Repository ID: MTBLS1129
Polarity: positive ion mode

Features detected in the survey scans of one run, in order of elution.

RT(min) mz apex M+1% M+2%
3.60 665.417 1.5e4 60 -
3.60 667.894 4.7e3 56 -
3.61 695.881 3.7e4 76 -
3.61 373.159 2.6e4 20 -
3.61 714.855 1.5e4 79 -
3.61 706.870 1.4e4 76 -
3.61 476.906 1.3e4 78 -
3.61 613.342 1.1e4 68 -
3.61 291.205 9.7e3 - -
3.61 725.844 4.6e3 91 -
3.61 733.829 4.5e3 68 -
3.62 687.433 1.3e4 69 -
3.62 236.168 7.8e3 17 -
3.62 464.301 5.4e3 63 -
3.62 689.910 4.9e3 60 -
3.62 295.049 6.7e3 - -
3.62 199.129 6.4e3 - -
3.63 149.059 2.1e4 10 -
3.63 720.452 1.5e4 33 -
3.63 430.330 1.4e4 28 -
3.63 217.104 1.0e4 - -
3.63 118.064 8.1e3 - -
3.63 646.321 1.8e4 118 -
3.63 576.373 5.8e3 34 -
3.63 742.432 5.0e3 - -
3.64 646.575 2.9e4 44 -
3.64 709.444 1.4e4 61 -
3.64 861.425 9.2e3 136 -
3.64 478.974 7.0e3 73 -
3.64 656.061 4.8e3 48 -
3.65 736.396 7.3e3 53 -
3.65 736.146 4.8e3 135 -
3.65 331.203 6.3e3 - -
3.65 788.931 6.0e3 53 -
3.66 731.457 1.3e4 75 -
3.66 493.651 9.3e3 75 -
3.66 495.302 5.0e3 77 -
3.66 733.937 4.4e3 78 -
3.66 198.185 3.0e4 - -
3.67 81.520 1.2e4 - -
3.67 753.470 1.3e4 71 -
3.67 508.325 1.1e4 82 -
3.67 509.978 5.6e3 83 -
3.67 755.948 4.5e3 66 -
3.68 737.399 1.2e4 - -
3.68 884.680 1.1e4 - -
3.68 884.878 1.0e4 - -
3.68 737.233 9.9e3 108 -
3.68 884.478 9.0e3 21 -
3.68 558.361 7.6e3 - -
3.68 885.081 6.7e3 - -
3.68 737.063 4.6e3 46 -
3.69 239.966 1.2e4 - -
3.69 775.490 1.0e4 91 -
3.69 737.736 6.6e3 - -
3.69 580.344 4.9e3 32 -
3.69 218.151 4.5e3 - -
3.69 523.000 1.2e4 81 -
3.69 775.483 1.2e4 76 -
3.69 272.933 1.1e4 - -
3.69 257.975 7.2e3 - -
3.69 524.650 6.5e3 74 -
3.70 142.976 2.5e4 - -
3.70 118.121 6.9e3 - -
3.71 255.942 2.0e4 - -
3.71 537.676 1.5e4 75 -
3.71 797.495 9.8e3 87 -
3.71 539.328 7.1e3 78 -
3.72 128.951 1.4e4 - -
3.72 257.979 6.9e3 - -
3.73 554.002 7.9e3 77 -
3.73 546.675 4.6e3 71 -
3.73 552.352 1.5e4 84 -
3.73 819.508 9.0e3 89 -
3.74 595.349 5.3e3 36 -
3.74 591.316 4.8e3 35 -
3.74 841.522 8.8e3 82 -
3.74 568.678 7.9e3 81 -
3.74 118.064 6.5e3 - -
3.75 567.027 1.6e4 84 -
3.75 272.200 1.4e4 - -
3.75 124.086 5.3e3 - -
3.76 583.352 8.3e3 80 -
3.76 863.534 8.1e3 84 -
3.76 337.227 7.5e3 24 -
3.76 581.702 1.7e4 91 -
3.76 264.121 7.8e3 - -
3.76 171.992 4.4e3 - -
3.77 326.083 8.6e3 17 28
3.77 914.093 3.3e4 7 -
3.77 761.913 3.1e4 - -
3.77 914.291 2.9e4 - -
3.77 761.749 2.4e4 112 -
3.77 913.895 2.4e4 24 -
3.77 762.246 2.0e4 - -
3.77 596.377 1.7e4 86 -
3.77 761.580 1.2e4 48 -
3.77 914.696 1.1e4 - -
3.77 913.695 9.0e3 - -
3.77 598.029 8.2e3 81 -
